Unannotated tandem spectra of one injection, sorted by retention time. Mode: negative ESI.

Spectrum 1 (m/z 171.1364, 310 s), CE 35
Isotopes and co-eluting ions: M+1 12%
# Peak m/z, INTENSITY
171.1365, 999
78.9568, 159
127.0741, 74
96.9577, 46
127.0490, 43
128.0329, 8
99.0539, 8
103.0478, 7
96.9671, 7

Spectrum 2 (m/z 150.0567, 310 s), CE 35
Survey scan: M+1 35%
# Peak m/z, INTENSITY
105.0637, 999
132.0463, 564
106.0671, 494
150.0568, 377
133.0496, 236
118.8973, 49
104.0600, 49
131.0431, 35
88.0371, 10

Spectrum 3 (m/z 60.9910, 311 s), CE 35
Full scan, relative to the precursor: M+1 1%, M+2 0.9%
# Peak m/z, INTENSITY
60.9911, 999
52.6649, 11

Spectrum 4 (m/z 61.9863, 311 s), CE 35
# Peak m/z, INTENSITY
60.9911, 999
61.9863, 880

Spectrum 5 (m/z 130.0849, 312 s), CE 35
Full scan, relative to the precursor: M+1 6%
# Peak m/z, INTENSITY
130.0849, 999

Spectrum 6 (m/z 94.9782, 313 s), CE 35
# Peak m/z, INTENSITY
94.9783, 999
76.9678, 479
77.9674, 18
79.9552, 6

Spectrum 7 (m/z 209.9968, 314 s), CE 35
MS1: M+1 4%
# Peak m/z, INTENSITY
68.9936, 999
166.0520, 954
166.9913, 824
121.0270, 324
152.8786, 162

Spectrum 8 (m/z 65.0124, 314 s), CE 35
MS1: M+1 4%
# Peak m/z, INTENSITY
65.0124, 999
64.0045, 15

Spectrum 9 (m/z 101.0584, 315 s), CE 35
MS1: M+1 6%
# Peak m/z, INTENSITY
101.0584, 999
56.9938, 163
60.9911, 62

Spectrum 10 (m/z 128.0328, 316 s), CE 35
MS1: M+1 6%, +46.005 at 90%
# Peak m/z, INTENSITY
128.0329, 999
85.0273, 53
83.0116, 24
57.0325, 23
82.0272, 21
71.0480, 15
85.0632, 15
83.0480, 15

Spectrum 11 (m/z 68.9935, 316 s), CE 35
# Peak m/z, INTENSITY
68.9936, 999
68.0121, 20

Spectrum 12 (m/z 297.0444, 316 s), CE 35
# Peak m/z, INTENSITY
149.0071, 999
297.0444, 944
264.9821, 558
281.0134, 261
130.0848, 97
265.9820, 94
282.9925, 90
150.0067, 55
223.0258, 52
282.0134, 44
74.9885, 33
92.9988, 29
283.9922, 14
281.0434, 12
89.0403, 11

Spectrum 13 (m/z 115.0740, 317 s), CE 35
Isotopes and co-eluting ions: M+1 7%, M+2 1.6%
# Peak m/z, INTENSITY
115.0740, 999
83.0116, 243
71.0117, 127
98.0223, 82
72.0433, 62
59.0116, 11
84.0149, 9
56.9712, 5
71.0480, 5

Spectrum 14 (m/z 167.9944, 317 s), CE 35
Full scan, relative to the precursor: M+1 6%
# Peak m/z, INTENSITY
68.9936, 999
69.9969, 32

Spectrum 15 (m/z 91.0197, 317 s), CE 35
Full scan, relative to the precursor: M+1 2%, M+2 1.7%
# Peak m/z, INTENSITY
74.9885, 999
91.0197, 231
75.9880, 50
59.9651, 46
75.9600, 29

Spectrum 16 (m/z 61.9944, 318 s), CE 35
# Peak m/z, INTENSITY
60.9911, 999
61.9863, 939

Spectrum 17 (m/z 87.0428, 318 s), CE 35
# Peak m/z, INTENSITY
87.0429, 999
56.9256, 8
58.9940, 8
64.0049, 7

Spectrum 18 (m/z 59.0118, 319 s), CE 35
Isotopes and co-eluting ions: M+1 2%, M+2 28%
# Peak m/z, INTENSITY
59.0118, 999
57.9737, 12

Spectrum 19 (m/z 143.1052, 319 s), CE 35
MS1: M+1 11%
# Peak m/z, INTENSITY
143.1053, 999
99.0429, 42
82.0279, 26
126.0172, 17
99.9231, 14
72.0068, 12
80.9143, 10

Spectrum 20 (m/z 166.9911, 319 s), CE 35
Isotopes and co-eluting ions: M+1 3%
# Peak m/z, INTENSITY
68.9936, 999
166.9910, 56

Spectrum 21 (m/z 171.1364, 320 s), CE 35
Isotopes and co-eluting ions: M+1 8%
# Peak m/z, INTENSITY
171.1365, 999
78.9568, 219
127.0740, 77
127.0488, 54
96.9578, 50
99.0539, 41
130.0848, 17
128.0324, 13
125.0331, 8
96.9671, 7
114.0535, 7
143.0427, 7
103.0482, 6
82.0273, 6

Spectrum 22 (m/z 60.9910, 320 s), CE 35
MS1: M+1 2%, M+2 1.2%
# Peak m/z, INTENSITY
60.9911, 999

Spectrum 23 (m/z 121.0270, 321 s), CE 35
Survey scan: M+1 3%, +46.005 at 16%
# Peak m/z, INTENSITY
93.0323, 999
121.0271, 385
94.0355, 50

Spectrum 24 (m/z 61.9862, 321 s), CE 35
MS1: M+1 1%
# Peak m/z, INTENSITY
61.9863, 999
59.2434, 19
52.6267, 19
56.3729, 15

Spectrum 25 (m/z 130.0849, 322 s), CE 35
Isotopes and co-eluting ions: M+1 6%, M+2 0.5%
# Peak m/z, INTENSITY
130.0849, 999
84.0792, 7

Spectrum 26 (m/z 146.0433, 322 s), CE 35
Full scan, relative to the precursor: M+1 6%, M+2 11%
# Peak m/z, INTENSITY
102.0537, 999
128.0329, 495
146.0434, 359
103.0569, 50
129.0363, 28

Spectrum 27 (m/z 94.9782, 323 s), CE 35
# Peak m/z, INTENSITY
94.9783, 999
76.9678, 551
77.9672, 21
75.9602, 6

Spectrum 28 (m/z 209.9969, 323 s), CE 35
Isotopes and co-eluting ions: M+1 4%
# Peak m/z, INTENSITY
68.9935, 999
166.9905, 679
166.0520, 665
104.9933, 232
121.0268, 226
85.1051, 158
120.8919, 158
74.0853, 151
160.0066, 147

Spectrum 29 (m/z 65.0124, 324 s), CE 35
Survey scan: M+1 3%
# Peak m/z, INTENSITY
65.0124, 999
64.0046, 16

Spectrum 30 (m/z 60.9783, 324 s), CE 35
# Peak m/z, INTENSITY
60.9911, 999

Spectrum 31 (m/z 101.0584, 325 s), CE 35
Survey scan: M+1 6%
# Peak m/z, INTENSITY
101.0585, 999
56.9938, 190
60.9910, 64

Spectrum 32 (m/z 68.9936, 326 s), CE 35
# Peak m/z, INTENSITY
68.9936, 999
53.9687, 6

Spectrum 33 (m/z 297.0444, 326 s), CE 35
# Peak m/z, INTENSITY
149.0071, 999
297.0445, 849
264.9821, 576
281.0133, 313
265.9825, 107
282.9929, 76
150.0074, 71
223.0259, 54
282.0131, 53
74.9883, 35
92.9989, 31
130.0848, 30
164.0548, 16
74.0045, 11
283.9922, 10

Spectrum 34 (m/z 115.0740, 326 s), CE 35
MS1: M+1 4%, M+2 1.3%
# Peak m/z, INTENSITY
115.0740, 999
83.0116, 210
71.0117, 131
98.0223, 123
72.0432, 95
70.0276, 14
99.0066, 8
82.9899, 6

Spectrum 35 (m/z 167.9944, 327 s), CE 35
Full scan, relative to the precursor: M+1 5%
# Peak m/z, INTENSITY
68.9936, 999
69.9969, 29

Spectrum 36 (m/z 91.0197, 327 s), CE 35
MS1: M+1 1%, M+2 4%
# Peak m/z, INTENSITY
74.9885, 999
91.0198, 358
75.9599, 83
59.9653, 54
75.9880, 38
59.0117, 17
76.9677, 15

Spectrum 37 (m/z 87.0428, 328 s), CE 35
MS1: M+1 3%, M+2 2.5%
# Peak m/z, INTENSITY
87.0428, 999
77.9099, 7

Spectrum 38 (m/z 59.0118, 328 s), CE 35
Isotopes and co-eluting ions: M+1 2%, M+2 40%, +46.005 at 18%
# Peak m/z, INTENSITY
59.0118, 999
57.9737, 11

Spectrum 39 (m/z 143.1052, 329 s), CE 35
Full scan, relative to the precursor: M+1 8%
# Peak m/z, INTENSITY
143.1053, 999
99.0428, 49
82.0277, 15
83.0112, 10
80.9935, 8
100.9237, 7
51.0002, 7
87.0696, 7

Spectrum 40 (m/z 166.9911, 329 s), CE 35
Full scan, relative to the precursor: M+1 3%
# Peak m/z, INTENSITY
68.9936, 999
166.9912, 56
69.9970, 12

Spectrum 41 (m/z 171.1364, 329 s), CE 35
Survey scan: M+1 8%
# Peak m/z, INTENSITY
171.1365, 999
78.9568, 236
127.0741, 62
96.9577, 48
99.0541, 28
127.0488, 24
114.0533, 22
128.0327, 16
96.9674, 9

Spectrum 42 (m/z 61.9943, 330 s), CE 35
# Peak m/z, INTENSITY
60.9911, 999
61.9863, 746

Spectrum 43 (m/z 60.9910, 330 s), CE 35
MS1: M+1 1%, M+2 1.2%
# Peak m/z, INTENSITY
60.9911, 999

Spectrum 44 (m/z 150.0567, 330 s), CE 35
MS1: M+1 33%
# Peak m/z, INTENSITY
105.0637, 999
132.0463, 517
106.0671, 484
150.0568, 354
108.0179, 213
133.0497, 206
118.8972, 57
104.0607, 39
131.0429, 29
100.0380, 24
59.0118, 23
126.0286, 20

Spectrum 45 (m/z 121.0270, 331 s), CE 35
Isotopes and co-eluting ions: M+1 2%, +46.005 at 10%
# Peak m/z, INTENSITY
93.0323, 999
121.0271, 390
94.0357, 66

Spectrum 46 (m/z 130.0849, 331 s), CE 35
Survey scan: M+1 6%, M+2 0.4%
# Peak m/z, INTENSITY
130.0849, 999
121.1452, 6

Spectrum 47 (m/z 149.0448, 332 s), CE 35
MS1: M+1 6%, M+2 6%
# Peak m/z, INTENSITY
105.0637, 999
132.0462, 548
104.0604, 430
130.0395, 288
103.0570, 221
100.0380, 202
149.0434, 139
131.0430, 120
106.0672, 90
59.0118, 53
131.0326, 31
60.9731, 29
102.0536, 23
101.0415, 20

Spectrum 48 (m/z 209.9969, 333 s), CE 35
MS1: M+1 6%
# Peak m/z, INTENSITY
68.9935, 999
166.0516, 866
166.9910, 528
121.0273, 216
134.0537, 205
56.9789, 106
62.0440, 106

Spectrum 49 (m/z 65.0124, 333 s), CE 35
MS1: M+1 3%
# Peak m/z, INTENSITY
65.0124, 999
64.0046, 17
63.9904, 5

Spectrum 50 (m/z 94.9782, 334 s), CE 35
# Peak m/z, INTENSITY
76.9678, 999
94.9783, 944
77.9674, 34

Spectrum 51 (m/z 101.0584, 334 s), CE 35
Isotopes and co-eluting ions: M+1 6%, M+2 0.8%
# Peak m/z, INTENSITY
101.0584, 999
56.9938, 132
60.9910, 47
57.0324, 5

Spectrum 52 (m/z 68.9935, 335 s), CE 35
# Peak m/z, INTENSITY
68.9936, 999
50.0016, 7

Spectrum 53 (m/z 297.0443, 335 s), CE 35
# Peak m/z, INTENSITY
297.0444, 999
149.0070, 892
264.9821, 517
281.0134, 259
265.9826, 85
282.9921, 76
282.0140, 48
150.0066, 43
223.0256, 38
74.9882, 26
92.9990, 22
130.0845, 14

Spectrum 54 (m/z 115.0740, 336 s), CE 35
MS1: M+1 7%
# Peak m/z, INTENSITY
115.0740, 999
83.0115, 228
71.0117, 142
98.0224, 76
72.0432, 46
59.9831, 44
59.0115, 11
84.0152, 8
99.9233, 8
74.0478, 7

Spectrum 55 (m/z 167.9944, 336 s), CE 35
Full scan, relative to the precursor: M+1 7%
# Peak m/z, INTENSITY
68.9936, 999
69.9969, 32

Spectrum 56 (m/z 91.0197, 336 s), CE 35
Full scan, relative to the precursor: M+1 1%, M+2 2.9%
# Peak m/z, INTENSITY
74.9886, 999
91.0198, 268
59.9652, 53
75.9599, 50
75.9882, 40

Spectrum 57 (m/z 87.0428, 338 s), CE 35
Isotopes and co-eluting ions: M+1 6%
# Peak m/z, INTENSITY
87.0428, 999
80.9654, 8
63.0337, 8
58.9941, 7

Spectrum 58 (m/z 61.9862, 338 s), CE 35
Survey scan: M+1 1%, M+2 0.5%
# Peak m/z, INTENSITY
61.9863, 999
59.9145, 11

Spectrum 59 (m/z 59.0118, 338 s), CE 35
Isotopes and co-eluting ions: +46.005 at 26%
# Peak m/z, INTENSITY
59.0118, 999
57.9737, 9

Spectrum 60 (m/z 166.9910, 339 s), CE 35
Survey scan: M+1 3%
# Peak m/z, INTENSITY
68.9936, 999
166.9911, 70

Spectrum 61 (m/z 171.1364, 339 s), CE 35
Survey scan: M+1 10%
# Peak m/z, INTENSITY
171.1365, 999
78.9568, 224
127.0741, 65
114.0537, 43
96.9579, 29
96.9670, 21
127.0486, 17
103.0479, 7
99.0540, 6
128.0329, 5

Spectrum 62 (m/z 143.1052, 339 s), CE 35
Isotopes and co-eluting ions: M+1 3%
# Peak m/z, INTENSITY
143.1053, 999
99.0425, 49
82.0274, 24
99.9232, 11
83.0113, 8
78.9979, 8
80.9144, 7
92.9984, 6

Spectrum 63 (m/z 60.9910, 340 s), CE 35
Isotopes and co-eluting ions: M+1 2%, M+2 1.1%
# Peak m/z, INTENSITY
60.9911, 999

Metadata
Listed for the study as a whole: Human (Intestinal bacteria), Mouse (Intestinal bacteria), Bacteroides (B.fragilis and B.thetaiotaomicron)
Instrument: Thermo Q-Exactive HF
Study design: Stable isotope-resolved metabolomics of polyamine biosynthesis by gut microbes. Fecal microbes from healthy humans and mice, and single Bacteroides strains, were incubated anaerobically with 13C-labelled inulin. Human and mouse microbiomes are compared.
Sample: time: 24 h; method: HILIC-HRMS; treatment: 13C-labelled inulin tracer; material: microbial cells
Data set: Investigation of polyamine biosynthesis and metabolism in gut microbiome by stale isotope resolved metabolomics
